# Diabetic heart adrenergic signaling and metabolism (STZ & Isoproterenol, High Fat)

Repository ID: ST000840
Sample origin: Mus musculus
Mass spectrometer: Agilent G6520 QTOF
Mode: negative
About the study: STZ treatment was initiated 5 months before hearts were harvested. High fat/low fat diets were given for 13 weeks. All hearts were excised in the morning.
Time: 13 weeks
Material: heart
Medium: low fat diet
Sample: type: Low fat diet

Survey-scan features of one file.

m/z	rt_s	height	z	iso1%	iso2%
114.013	1126	2.0e3	-	-	-
88.034	1126	1.4e3	-	-	-
461.249	1128	1.4e3	-	-	-
628.031	1129	4.5e3	-	-	-
629.106	1129	3.2e3	1	32	-
287.899	1129	1.1e3	-	-	-
644.005	1130	2.2e3	-	-	-
161.036	1130	1.6e3	-	-	-
336.882	1130	1.3e3	-	-	-
174.945	1130	1.3e3	-	-	-
959.940	1130	8.1e2	-	-	-
200.046	1131	3.5e3	-	-	-
379.054	1132	2.0e3	-	-	-
82.061	1133	2.7e3	-	-	-
250.990	1133	2.0e3	-	-	-
328.966	1133	1.6e3	-	-	-
126.048	1133	1.6e3	-	-	-
413.097	1133	1.6e3	-	-	-
395.028	1133	1.2e3	-	-	-
457.037	1133	1.2e3	-	-	-
280.222	1133	8.6e2	-	-	-
536.046	1134	2.0e3	-	-	-
357.073	1134	2.0e3	1	21	-
477.056	1134	1.7e3	1	30	-
103.033	1134	1.6e3	-	-	-
173.072	1135	2.3e3	-	-	-
564.042	1135	1.5e3	-	-	-
145.045	1135	1.4e3	-	-	-
211.048	1135	9.7e2	-	-	-
447.256	1136	9.4e2	-	-	-
186.030	1136	8.1e2	-	-	-
288.029	1137	8.6e2	-	-	-
300.036	1138	2.5e3	-	-	-
117.008	1138	2.5e3	-	-	-
134.887	1138	8.1e2	-	-	-
318.963	1139	9.0e2	-	-	-
125.089	1139	8.9e2	-	-	-
349.006	1140	3.8e3	1	17	-
278.024	1140	2.6e3	-	-	-
170.960	1140	1.5e3	-	-	-
240.988	1140	1.3e3	-	-	-
565.026	1141	3.7e3	1	20	-
159.002	1141	2.9e3	-	-	-
174.960	1141	1.4e3	-	-	-
348.010	1141	9.1e2	-	-	-
157.002	1142	1.7e3	-	-	-
74.019	1142	1.6e3	-	-	-
386.953	1142	1.6e3	-	-	-
72.988	1142	1.1e3	-	-	-
154.985	1143	3.2e3	-	-	-
215.118	1143	1.2e3	-	-	-
542.045	1143	1.0e3	-	-	-
535.012	1143	8.1e2	-	-	-
235.979	1144	3.1e3	-	-	-
313.954	1144	1.9e3	-	-	-
138.979	1145	1.3e3	-	-	-
238.980	1145	8.8e2	-	-	-
275.204	1146	8.5e2	-	-	-
395.070	1150	1.9e3	-	-	-
461.252	1150	1.5e3	-	-	-
349.035	1150	1.1e3	-	-	-
603.942	1151	1.1e3	-	-	-
604.012	1151	8.7e2	-	-	-
598.012	1152	3.5e3	1	20	14
275.079	1152	1.4e3	-	-	-
568.043	1152	1.1e3	-	-	-
346.042	1152	9.4e2	-	-	-
338.050	1153	2.9e3	1	18	-
261.025	1154	2.4e3	-	-	-
360.073	1154	2.0e3	-	-	-
481.082	1154	1.6e3	-	-	-
146.035	1154	1.1e3	-	-	-
354.044	1155	1.0e3	-	-	-
304.927	1155	8.3e2	-	-	-
316.960	1156	1.1e3	-	-	-
489.019	1157	1.8e3	-	-	-
618.062	1157	1.3e3	1	38	-
480.992	1158	3.8e3	1	20	-
332.970	1158	1.9e3	-	-	-
348.929	1158	1.9e3	1	17	-
496.965	1158	1.8e3	-	-	-
473.026	1158	1.8e3	-	-	-
482.959	1158	1.5e3	1	20	-
536.074	1158	1.5e3	-	-	-
160.952	1158	1.3e3	-	-	-
311.000	1158	1.1e3	-	-	-
470.911	1158	1.0e3	-	-	-
466.999	1158	9.7e2	-	-	-
379.061	1158	8.4e2	-	-	-
286.954	1159	4.0e3	-	-	-
78.954	1159	3.8e3	-	-	-
587.084	1159	3.5e3	-	-	-
444.913	1159	2.4e3	-	-	-
392.933	1159	2.3e3	1	33	-
288.953	1159	2.1e3	-	-	-
410.945	1159	1.7e3	-	-	-
330.917	1159	1.1e3	-	-	-
156.936	1159	1.0e3	-	-	-
1035.971	1159	9.2e2	-	-	-
192.978	1160	2.2e3	-	-	-
302.934	1160	1.4e3	-	-	-
330.911	1160	9.1e2	-	-	-
351.041	1161	1.6e3	-	-	-
255.076	1161	8.8e2	-	-	-
540.902	1161	8.4e2	-	-	-
272.954	1161	8.3e2	-	-	-
212.950	1162	1.9e3	-	-	-
307.061	1162	1.0e3	-	-	-
463.248	1162	8.3e2	-	-	-
391.554	1163	2.1e3	2	41	-
248.969	1163	1.7e3	-	-	-
487.263	1163	1.1e3	-	-	-
404.920	1163	9.7e2	-	-	-
247.038	1163	8.6e2	-	-	-
529.081	1163	8.2e2	-	-	-
807.094	1164	2.0e3	1	32	-
343.004	1164	1.5e3	-	-	-
495.040	1164	1.3e3	-	-	-
305.031	1164	1.0e3	-	-	-
822.074	1165	2.1e3	-	-	-
198.986	1165	1.4e3	-	-	-
437.041	1165	1.3e3	-	-	-
262.991	1165	1.2e3	-	-	-
264.024	1165	9.4e2	-	-	-
156.932	1165	9.2e2	-	-	-
171.999	1166	1.5e3	-	-	-
321.036	1166	1.0e3	-	-	-
322.989	1166	8.1e2	-	-	-
172.996	1167	3.3e3	-	-	-
234.908	1167	2.0e3	1	16	-
129.013	1167	1.2e3	-	-	-
288.895	1168	1.9e3	-	-	-
111.000	1168	1.3e3	-	-	-
134.884	1168	8.1e2	-	-	-
481.018	1169	1.9e3	-	-	-
287.896	1170	8.4e2	-	-	-
316.965	1170	8.1e2	-	-	-
292.879	1171	1.6e3	-	-	-
318.076	1171	1.5e3	-	-	-
194.898	1173	2.0e3	-	-	-
359.073	1174	3.1e3	-	-	-
266.078	1174	9.6e2	-	-	-
110.978	1175	2.7e3	-	-	-
134.038	1175	2.4e3	-	-	-
206.056	1175	2.1e3	-	-	-
326.892	1175	2.0e3	-	-	-
326.954	1175	1.4e3	-	-	-
564.030	1175	1.2e3	-	-	-
267.927	1175	8.1e2	-	-	-
435.047	1176	3.5e3	1	26	12
188.952	1176	1.6e3	-	-	-
118.934	1177	3.7e3	-	-	-
134.906	1177	2.1e3	-	-	-
272.870	1177	1.1e3	-	-	-
252.901	1178	3.2e3	-	-	-
324.931	1178	1.1e3	-	-	-
330.879	1178	9.4e2	-	-	-
216.899	1178	9.4e2	-	-	-
731.064	1179	1.8e3	1	32	-
747.040	1179	9.8e2	-	-	-
513.023	1180	4.0e3	1	24	18
230.010	1180	2.7e3	-	-	-
420.979	1180	1.6e3	-	-	-
143.038	1180	9.1e2	-	-	-
282.240	1180	8.5e2	-	-	-
478.964	1181	2.7e3	1	22	-
400.988	1181	1.9e3	-	-	-
382.973	1181	1.2e3	-	-	-
935.147	1181	1.1e3	1	52	-
338.034	1181	1.0e3	-	-	-
360.969	1181	9.9e2	-	-	-
655.083	1182	3.3e3	1	28	19
671.056	1182	2.9e3	1	29	29
344.994	1182	1.9e3	-	-	-
386.017	1182	1.8e3	-	-	-
312.892	1182	8.2e2	-	-	-
295.078	1183	1.4e3	-	-	-
444.889	1183	9.0e2	-	-	-
272.075	1184	3.6e3	1	17	-
661.100	1184	8.8e2	1	41	-
198.943	1185	3.4e3	-	-	-
366.910	1185	3.0e3	-	-	-
504.057	1185	1.1e3	-	-	-
354.027	1185	9.3e2	-	-	-
348.900	1185	9.3e2	-	-	-
197.947	1185	9.1e2	-	-	-
156.935	1185	8.9e2	-	-	-
693.036	1185	8.5e2	-	-	-
171.056	1186	2.9e3	-	-	-
247.035	1186	1.9e3	-	-	-
127.068	1186	1.9e3	-	-	-
270.925	1186	1.5e3	-	-	-
508.089	1186	1.5e3	-	-	-
173.946	1186	9.9e2	-	-	-
174.947	1188	1.0e3	-	-	-
308.058	1188	9.2e2	-	-	-
455.078	1189	2.8e3	1	25	-
487.263	1189	1.5e3	-	-	-
289.930	1189	9.8e2	-	-	-
259.907	1189	8.5e2	-	-	-
